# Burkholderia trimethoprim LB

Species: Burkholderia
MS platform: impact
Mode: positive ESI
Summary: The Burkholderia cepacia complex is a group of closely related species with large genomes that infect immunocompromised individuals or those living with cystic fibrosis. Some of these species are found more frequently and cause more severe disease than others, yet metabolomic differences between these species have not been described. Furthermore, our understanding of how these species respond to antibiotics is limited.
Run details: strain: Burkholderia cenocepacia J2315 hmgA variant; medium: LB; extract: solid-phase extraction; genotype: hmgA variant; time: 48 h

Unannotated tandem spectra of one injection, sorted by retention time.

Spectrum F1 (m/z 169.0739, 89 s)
m/z (Th)	169.077	142.067	141.058	140.051	124.113	116.058	115.055
Abundance	100	4	1	1	1	2	17

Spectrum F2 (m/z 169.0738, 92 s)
m/z (Th)	169.078	142.067	140.050	124.112	116.057	115.055
Abundance	100	4	1	1	2	17

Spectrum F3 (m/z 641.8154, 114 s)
m/z (Th)	397.173	380.681	380.179	363.184	315.180	314.177	269.112	266.129	241.115	235.123	217.122	195.117	183.152	166.064	126.057	110.073	101.072	70.066
Abundance	18	6	16	16	13	100	27	8	5	19	70	6	9	7	5	8	6	13

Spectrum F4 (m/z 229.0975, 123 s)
m/z (Th)	183.095	182.103	181.100	153.104	125.073	84.046	70.066
Abundance	3	9	100	5	33	4	15

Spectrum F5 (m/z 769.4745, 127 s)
m/z (Th)	387.260	386.256	385.253	339.246	273.170	272.166	268.171	216.147	215.143	169.137	155.084	70.066
Abundance	2	17	87	2	4	31	3	10	100	4	7	6

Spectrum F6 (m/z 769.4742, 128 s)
m/z (Th)	387.259	386.257	385.253	339.248	273.170	272.167	268.172	216.147	215.144	171.116	169.137	155.085	70.066
Abundance	2	18	94	2	4	31	3	12	100	2	3	7	6

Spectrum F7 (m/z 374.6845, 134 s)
m/z (Th)	245.154	244.171	243.086	233.100	217.139	215.090	185.096	167.085	147.116	130.089	129.105	120.083	104.055	102.057	86.098	84.082	84.046	70.066
Abundance	23	100	17	40	24	23	35	96	35	22	31	17	20	16	17	27	19	81

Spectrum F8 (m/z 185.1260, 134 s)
m/z (Th)	183.096	182.087	168.071	157.138	155.121	142.068	140.110	127.126	116.060	115.057	114.094	112.114	87.101	86.098
Abundance	100	3	5	5	3	6	9	2	3	21	3	6	2	20

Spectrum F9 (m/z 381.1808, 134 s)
m/z (Th)	372.186	354.143	272.167	268.172	215.144	169.137	155.085	143.122	129.105	127.089	120.084	116.074	110.074	86.098	86.062	84.082	72.083	70.067
Abundance	6	3	18	4	100	5	13	3	7	24	4	4	7	15	13	4	6	39

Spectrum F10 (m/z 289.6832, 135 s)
m/z (Th)	253.135	251.156	235.124	234.130	223.161	185.168	178.138	166.064	120.083	116.073	111.077	110.073	95.062	93.046	86.098	83.062	72.082	70.066
Abundance	9	19	5	4	10	10	12	4	5	37	5	100	3	4	54	3	6	21

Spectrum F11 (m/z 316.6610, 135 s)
m/z (Th)	303.160	302.157	226.161	205.102	203.090	188.075	175.094	159.095	146.064	130.068	129.105	127.089	110.073	104.055	86.098	84.082	82.067	70.066
Abundance	17	100	9	9	10	33	49	14	7	23	71	68	9	13	11	53	10	72

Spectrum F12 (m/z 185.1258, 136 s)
m/z (Th)	183.096	182.088	168.072	157.137	155.121	142.068	140.110	116.060	115.057	114.094	112.115	86.098
Abundance	100	5	6	5	5	5	4	3	25	2	5	19

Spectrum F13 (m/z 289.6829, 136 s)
m/z (Th)	253.136	251.156	235.126	234.130	223.160	185.170	178.137	166.065	156.079	120.084	116.073	111.077	110.074	93.048	86.098	83.062	72.082	70.067
Abundance	9	23	6	4	10	12	8	6	4	4	31	7	100	4	56	5	6	23

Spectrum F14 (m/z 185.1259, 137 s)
m/z (Th)	183.096	182.089	168.072	157.137	155.121	142.068	140.110	116.060	115.057	114.094	112.115	86.098
Abundance	100	3	5	5	2	5	4	3	22	2	5	14

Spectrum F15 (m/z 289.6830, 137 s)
m/z (Th)	253.137	252.159	251.157	235.124	223.161	185.169	178.138	166.066	156.081	120.083	116.073	111.077	110.074	86.098	84.083	83.062	72.082	70.066
Abundance	8	3	21	6	10	8	7	5	4	5	30	6	100	49	5	4	4	18

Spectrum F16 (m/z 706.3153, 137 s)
m/z (Th)	429.228	428.225	341.189	332.174	331.169	323.181	314.143	279.124	251.127	244.135	234.114	227.126	226.124	217.088	216.104	195.117	126.057	70.066
Abundance	20	100	7	9	66	11	7	8	27	7	11	6	31	12	12	11	9	14

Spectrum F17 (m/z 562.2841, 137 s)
m/z (Th)	360.205	316.140	302.159	230.164	229.160	217.123	203.107	185.097	183.153	175.112	157.101	141.069	130.088	129.105	110.074	104.055	86.098	70.066
Abundance	10	5	5	12	100	4	8	12	8	9	4	3	8	6	5	18	3	35

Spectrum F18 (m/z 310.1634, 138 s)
m/z (Th)	286.173	245.173	245.155	245.135	244.172	226.161	217.139	201.111	147.116	130.089	129.105	120.083	106.051	105.058	104.055	84.082	71.070	70.066
Abundance	10	10	14	8	76	7	10	3	21	18	14	19	4	5	100	25	4	76

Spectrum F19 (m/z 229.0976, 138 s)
m/z (Th)	183.097	182.105	181.101	153.106	125.074	84.046	70.066
Abundance	2	11	100	6	33	5	22

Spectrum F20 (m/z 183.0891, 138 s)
m/z (Th)	181.102	168.072	167.065	157.139	156.084	155.121	142.069	140.110	127.126	125.074	116.060	115.057	114.094	112.115	86.098	70.067
Abundance	80	26	7	7	6	16	22	8	4	24	8	100	6	6	28	12

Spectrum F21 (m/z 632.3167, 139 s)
m/z (Th)	630.341	303.161	302.158	245.138	244.135	240.141	227.109	217.124	205.102	188.075	175.094	147.079	130.108	130.053	129.105	127.089	84.083	70.066
Abundance	37	6	43	9	51	8	6	5	11	6	9	20	6	5	100	13	20	31

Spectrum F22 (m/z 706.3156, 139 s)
m/z (Th)	429.229	428.226	332.173	331.170	323.180	314.144	279.125	251.129	244.135	234.115	226.125	217.088	216.103	198.128	195.117	126.058	101.073	70.066
Abundance	18	100	10	59	10	7	9	27	8	13	34	13	11	7	9	11	7	19

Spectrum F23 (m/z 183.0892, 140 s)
m/z (Th)	181.101	168.072	167.066	157.137	156.083	155.121	142.068	140.111	129.072	127.126	125.073	116.060	115.057	112.115	86.098	70.066
Abundance	73	21	5	4	4	14	22	6	6	7	22	11	100	5	18	7

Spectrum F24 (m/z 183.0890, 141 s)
m/z (Th)	181.102	168.072	167.064	155.122	154.068	142.068	140.111	125.074	115.057	86.098	84.046	70.067
Abundance	79	21	6	12	4	23	5	25	100	10	4	12

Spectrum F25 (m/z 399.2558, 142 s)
m/z (Th)	230.164	229.161	183.153	171.117	143.121	86.098	72.082	70.066
Abundance	10	100	2	3	9	5	7	25

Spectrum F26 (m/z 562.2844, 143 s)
m/z (Th)	360.206	316.195	316.140	302.159	230.164	229.160	217.124	203.108	185.097	183.154	175.112	141.069	130.089	129.105	110.073	104.055	86.098	70.066
Abundance	7	4	5	5	11	100	3	5	12	7	9	3	6	4	3	15	4	27

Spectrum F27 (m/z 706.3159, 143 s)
m/z (Th)	429.229	428.225	332.174	331.170	323.180	314.143	279.124	251.127	244.134	234.115	226.124	217.088	216.103	206.105	198.129	195.117	126.058	70.066
Abundance	19	100	9	65	10	7	10	27	8	12	30	11	10	6	7	12	9	19

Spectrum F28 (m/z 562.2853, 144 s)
m/z (Th)	360.205	316.195	316.142	302.158	300.202	230.164	229.161	203.108	185.097	183.154	175.112	157.101	141.068	130.090	129.106	104.055	86.098	70.066
Abundance	9	4	6	5	3	11	100	8	11	7	12	5	4	7	5	15	4	30

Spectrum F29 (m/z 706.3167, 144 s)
m/z (Th)	429.230	428.226	332.174	331.171	323.179	314.144	279.124	251.128	244.136	234.115	226.124	217.088	216.103	198.129	195.118	126.058	101.074	70.066
Abundance	20	100	11	61	9	7	10	24	7	10	33	10	9	6	8	9	7	18

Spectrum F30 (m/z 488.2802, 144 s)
m/z (Th)	279.141	263.147	245.134	244.172	244.136	235.150	233.134	230.164	229.161	217.139	211.149	147.116	136.079	129.106	120.084	86.099	72.082	70.066
Abundance	7	6	7	10	11	5	4	5	100	6	6	4	29	3	9	4	4	43

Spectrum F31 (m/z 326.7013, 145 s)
m/z (Th)	310.221	245.140	244.136	227.109	214.170	213.165	211.150	197.134	186.173	185.170	169.138	147.080	130.053	86.098	84.046	72.082	71.070	70.067
Abundance	12	12	100	16	4	25	4	15	7	54	20	26	18	38	9	32	4	61

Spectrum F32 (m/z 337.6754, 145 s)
m/z (Th)	261.130	245.139	244.136	233.136	227.110	171.117	147.080	144.124	143.121	136.079	130.053	129.105	120.084	110.074	86.098	84.047	72.082	70.067
Abundance	12	11	100	14	11	33	26	10	94	14	25	8	9	8	17	12	50	69

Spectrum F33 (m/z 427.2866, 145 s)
m/z (Th)	422.225	269.114	229.162	217.124	216.148	215.145	213.165	185.170	110.074	86.098	84.046	72.082	70.067
Abundance	3	3	3	4	11	100	4	5	4	12	3	6	33

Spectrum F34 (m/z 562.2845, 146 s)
m/z (Th)	360.205	334.151	316.194	316.141	302.158	230.166	229.161	203.108	185.097	183.154	175.113	157.101	141.069	130.089	129.106	104.055	86.098	70.066
Abundance	9	3	6	3	5	13	100	7	14	8	9	4	3	8	7	18	4	30

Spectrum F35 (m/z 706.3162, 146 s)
m/z (Th)	429.229	428.227	341.193	332.173	331.171	323.180	314.144	279.124	251.129	244.137	234.115	226.125	217.087	216.104	195.118	126.058	101.073	70.067
Abundance	19	100	5	9	63	10	9	8	31	8	15	33	12	11	9	8	7	19

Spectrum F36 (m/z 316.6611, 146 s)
m/z (Th)	303.162	302.159	226.161	205.103	203.090	188.075	175.095	159.096	146.065	130.069	129.105	127.090	110.073	104.055	86.098	84.082	82.067	70.067
Abundance	19	100	10	10	7	27	46	13	6	15	59	59	8	11	7	46	8	67

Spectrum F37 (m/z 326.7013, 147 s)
m/z (Th)	310.221	245.140	244.136	227.109	213.166	197.133	186.173	185.170	169.138	147.080	130.053	115.089	101.074	86.098	84.046	72.082	71.069	70.067
Abundance	11	13	100	16	25	15	6	57	24	27	20	5	4	36	9	33	4	69

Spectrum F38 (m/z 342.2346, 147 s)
m/z (Th)	230.164	230.120	229.161	212.152	211.150	183.154	129.106	110.074	98.062	86.099	84.083	71.069	70.066
Abundance	11	2	100	3	17	15	5	3	2	24	4	4	55

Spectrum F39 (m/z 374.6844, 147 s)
m/z (Th)	245.174	245.155	244.173	243.087	233.102	217.140	215.091	185.097	167.086	147.117	130.090	129.105	104.055	102.057	86.099	84.083	84.046	70.067
Abundance	13	20	100	17	40	26	23	33	91	28	16	24	15	17	13	20	16	72

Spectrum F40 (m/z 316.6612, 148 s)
m/z (Th)	303.162	302.159	226.162	205.103	203.090	188.076	176.098	175.095	159.096	146.064	130.069	129.105	127.090	104.055	86.099	84.083	82.067	70.067
Abundance	17	100	8	9	8	31	6	50	13	8	17	65	62	9	7	46	10	70

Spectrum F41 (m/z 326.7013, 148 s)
m/z (Th)	310.221	245.140	244.136	227.109	214.169	213.166	197.134	186.173	185.170	169.138	147.081	130.053	115.089	86.098	84.046	72.082	71.070	70.067
Abundance	11	14	100	14	4	26	13	5	57	22	25	17	3	39	8	33	3	68

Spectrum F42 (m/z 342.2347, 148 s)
m/z (Th)	230.164	230.122	229.161	211.150	183.154	129.106	110.074	86.099	84.083	71.070	70.066
Abundance	13	3	100	16	14	5	2	26	3	3	60

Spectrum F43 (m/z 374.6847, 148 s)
m/z (Th)	245.157	244.172	243.088	233.102	217.140	215.091	185.097	167.086	147.116	130.090	129.105	120.083	104.055	102.058	86.099	84.083	84.046	70.067
Abundance	22	95	18	44	26	26	37	100	33	14	19	12	20	14	13	19	19	66

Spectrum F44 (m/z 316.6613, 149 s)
m/z (Th)	303.162	302.159	226.161	205.104	203.091	188.076	175.095	159.096	146.064	130.109	130.069	129.106	127.090	104.055	86.099	84.083	82.067	70.067
Abundance	15	100	9	9	7	29	47	12	6	5	16	61	61	10	6	49	7	61

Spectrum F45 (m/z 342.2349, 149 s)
m/z (Th)	230.165	229.161	212.154	211.151	183.154	129.105	110.074	98.063	86.099	84.083	71.070	70.067
Abundance	11	100	3	17	14	5	3	3	23	2	3	60

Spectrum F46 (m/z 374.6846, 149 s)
m/z (Th)	261.098	245.157	244.173	243.089	233.102	217.139	215.091	185.097	167.086	147.117	130.089	129.106	120.084	104.056	102.057	84.083	84.046	70.067
Abundance	12	22	100	17	44	25	20	37	96	30	15	21	18	17	15	28	14	66

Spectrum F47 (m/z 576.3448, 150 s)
m/z (Th)	428.228	331.171	326.218	316.196	251.158	245.136	229.162	226.125	223.162	217.140	211.151	183.154	178.139	120.084	116.073	110.074	86.098	70.067
Abundance	17	36	20	14	44	14	17	22	100	23	42	90	31	52	29	89	13	81

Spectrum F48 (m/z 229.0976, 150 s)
m/z (Th)	183.099	182.105	181.102	153.106	126.077	125.074	84.046	70.067
Abundance	2	10	100	5	2	32	4	12

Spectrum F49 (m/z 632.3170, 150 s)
m/z (Th)	630.345	303.163	302.159	260.150	245.138	244.137	240.141	227.110	205.103	188.077	175.095	147.080	130.109	129.106	127.090	120.084	84.083	70.067
Abundance	28	8	51	5	8	41	4	4	13	6	8	12	7	100	12	4	22	29

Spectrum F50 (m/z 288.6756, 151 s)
m/z (Th)	251.157	223.162	178.139	156.082	130.069	120.084	116.074	111.077	110.074	106.052	93.047	86.099	84.083	84.048	83.063	72.082	70.067
Abundance	30	19	19	4	5	9	56	5	100	3	4	23	7	4	5	5	34

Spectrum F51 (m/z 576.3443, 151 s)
m/z (Th)	428.230	331.172	326.215	251.157	245.136	229.162	226.125	223.162	217.138	211.150	183.154	178.139	136.079	120.084	116.073	110.074	86.099	70.067
Abundance	15	34	21	53	16	21	23	100	31	43	91	30	14	46	28	97	18	88

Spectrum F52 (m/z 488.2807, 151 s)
m/z (Th)	279.142	263.147	245.135	244.172	244.136	235.151	233.136	230.164	229.161	217.139	211.149	183.154	147.116	136.079	129.106	120.084	86.098	70.067
Abundance	6	5	7	11	10	5	4	5	100	8	7	4	4	29	5	9	5	48

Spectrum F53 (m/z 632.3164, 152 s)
m/z (Th)	630.344	331.190	303.163	302.159	245.138	244.136	240.141	227.109	205.103	188.076	175.095	147.081	130.108	129.106	127.090	120.083	84.083	70.067
Abundance	30	4	8	49	7	42	6	5	10	6	11	17	7	100	15	4	21	30

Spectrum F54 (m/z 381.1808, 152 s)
m/z (Th)	372.190	354.144	344.194	215.145	155.086	129.105	127.090	120.084	110.075	86.099	86.062	84.082	84.046	72.082	70.067
Abundance	41	37	24	100	31	41	42	61	32	44	67	20	24	28	94

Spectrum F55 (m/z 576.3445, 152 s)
m/z (Th)	331.172	326.217	316.196	251.158	245.135	229.161	226.126	224.164	223.162	217.138	211.150	183.155	178.139	138.069	120.084	116.074	110.074	70.067
Abundance	27	24	16	50	15	20	17	16	100	20	36	84	36	14	47	27	99	84

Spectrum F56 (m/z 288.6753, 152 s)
m/z (Th)	252.160	251.157	224.163	223.161	178.139	130.068	120.085	116.073	111.077	110.074	95.063	86.099	84.083	84.046	70.067
Abundance	4	28	4	21	17	6	7	63	7	100	4	22	10	5	39

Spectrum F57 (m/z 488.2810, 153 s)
m/z (Th)	341.192	279.143	263.147	245.137	244.173	244.136	235.151	233.136	230.164	229.161	217.139	211.151	183.154	136.080	129.106	120.084	86.099	70.067
Abundance	3	5	5	6	11	10	6	4	4	100	6	5	5	30	5	7	3	43

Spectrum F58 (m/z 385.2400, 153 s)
m/z (Th)	339.250	273.172	272.169	268.174	216.148	215.145	169.138	155.086	127.090	86.099	70.067
Abundance	2	2	19	4	11	100	3	13	25	11	36

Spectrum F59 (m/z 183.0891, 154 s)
m/z (Th)	181.103	168.073	167.066	156.084	155.122	153.106	143.072	142.069	141.059	140.111	140.053	129.072	127.127	125.074	116.060	115.057	86.099	70.067
Abundance	75	22	5	6	7	4	3	28	3	7	3	3	3	23	11	100	5	11

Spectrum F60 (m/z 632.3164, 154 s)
m/z (Th)	630.345	303.162	302.159	260.150	245.139	244.136	240.141	227.110	205.103	188.076	175.095	147.081	130.109	129.106	127.090	120.084	84.083	70.067
Abundance	24	8	50	3	6	37	5	4	10	6	8	14	6	100	12	4	23	24

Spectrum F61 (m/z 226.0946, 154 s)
m/z (Th)	183.098	181.102	153.107	145.053	144.048	127.054	125.074	116.052	109.043	84.047	83.062	70.067
Abundance	2	100	5	5	45	9	27	3	23	2	21	8

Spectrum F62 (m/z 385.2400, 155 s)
m/z (Th)	339.249	273.172	272.169	268.174	229.160	216.148	215.145	171.119	169.138	155.086	127.090	110.075	86.098	70.067
Abundance	2	3	19	3	3	11	100	2	3	13	24	2	13	41

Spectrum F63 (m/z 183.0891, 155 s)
m/z (Th)	181.103	168.073	167.065	157.138	156.085	155.122	143.072	142.069	140.111	140.053	129.073	127.126	125.074	116.061	115.057	86.099	84.046	70.067
Abundance	77	24	5	4	6	6	3	22	5	3	4	3	23	9	100	9	4	8

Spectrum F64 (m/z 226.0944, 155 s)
m/z (Th)	181.103	153.106	145.051	144.048	127.053	125.075	116.052	109.042	84.046	83.062	70.067
Abundance	100	4	3	36	6	25	3	22	3	17	9

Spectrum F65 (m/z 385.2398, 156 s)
m/z (Th)	367.245	339.250	273.171	272.169	268.174	229.162	216.149	215.145	171.119	169.139	155.086	127.090	110.074	86.099	70.067
Abundance	2	3	3	19	3	3	11	100	3	4	12	27	3	13	38

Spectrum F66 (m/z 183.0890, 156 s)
m/z (Th)	181.102	168.073	167.066	157.137	156.086	155.123	153.106	142.069	141.061	140.111	140.053	129.073	125.075	116.060	115.057	86.098	84.047	70.067
Abundance	82	23	5	3	3	7	4	23	3	5	4	4	22	10	100	7	4	9

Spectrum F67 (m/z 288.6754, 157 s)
m/z (Th)	251.158	223.163	178.139	138.069	130.070	120.084	116.074	111.077	110.074	95.063	93.048	86.099	84.083	84.047	83.062	70.067
Abundance	28	18	17	4	7	8	67	5	100	4	5	23	10	5	4	32

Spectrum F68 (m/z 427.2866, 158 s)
m/z (Th)	422.225	269.115	229.162	217.126	216.149	215.146	213.167	185.170	110.075	104.056	86.099	72.083	70.067
Abundance	3	3	2	4	11	100	4	5	6	3	11	6	32

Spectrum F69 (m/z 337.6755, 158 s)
m/z (Th)	261.132	245.139	244.137	233.137	227.109	171.118	147.081	144.125	143.122	136.080	130.053	129.106	110.074	86.098	84.083	84.047	72.083	70.067
Abundance	8	11	100	12	9	29	23	6	93	14	20	7	6	9	6	9	37	63

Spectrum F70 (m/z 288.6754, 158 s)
m/z (Th)	251.158	223.162	178.139	130.069	120.084	117.077	116.074	111.077	110.074	95.063	86.099	84.083	83.064	70.067
Abundance	31	24	17	10	8	6	69	6	100	5	29	7	4	35

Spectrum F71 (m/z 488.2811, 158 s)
m/z (Th)	279.143	263.147	245.137	244.173	244.137	235.152	233.136	230.164	229.162	217.139	211.151	183.155	147.117	136.080	129.106	120.084	86.099	70.067
Abundance	6	7	5	11	10	5	4	4	100	5	5	4	5	28	5	11	6	48

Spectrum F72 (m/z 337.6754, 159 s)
m/z (Th)	261.131	245.140	244.137	233.136	227.109	171.118	147.081	144.125	143.122	136.080	130.053	129.106	120.085	110.074	86.099	84.046	72.083	70.067
Abundance	10	14	100	14	9	33	20	8	87	13	22	5	10	7	8	10	35	58

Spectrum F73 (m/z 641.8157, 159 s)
m/z (Th)	397.178	380.685	380.183	363.190	315.185	314.182	302.159	269.116	266.133	252.091	235.126	218.128	217.126	211.151	183.155	110.075	101.074	70.067
Abundance	20	8	20	20	18	100	7	32	9	7	27	10	88	6	8	8	9	19

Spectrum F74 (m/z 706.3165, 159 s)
m/z (Th)	429.230	428.228	332.176	331.172	323.182	314.146	279.125	251.130	244.137	234.116	226.126	217.090	216.105	206.107	198.130	195.119	126.059	70.067
Abundance	22	100	9	62	11	6	9	26	9	15	32	10	13	6	8	11	7	18
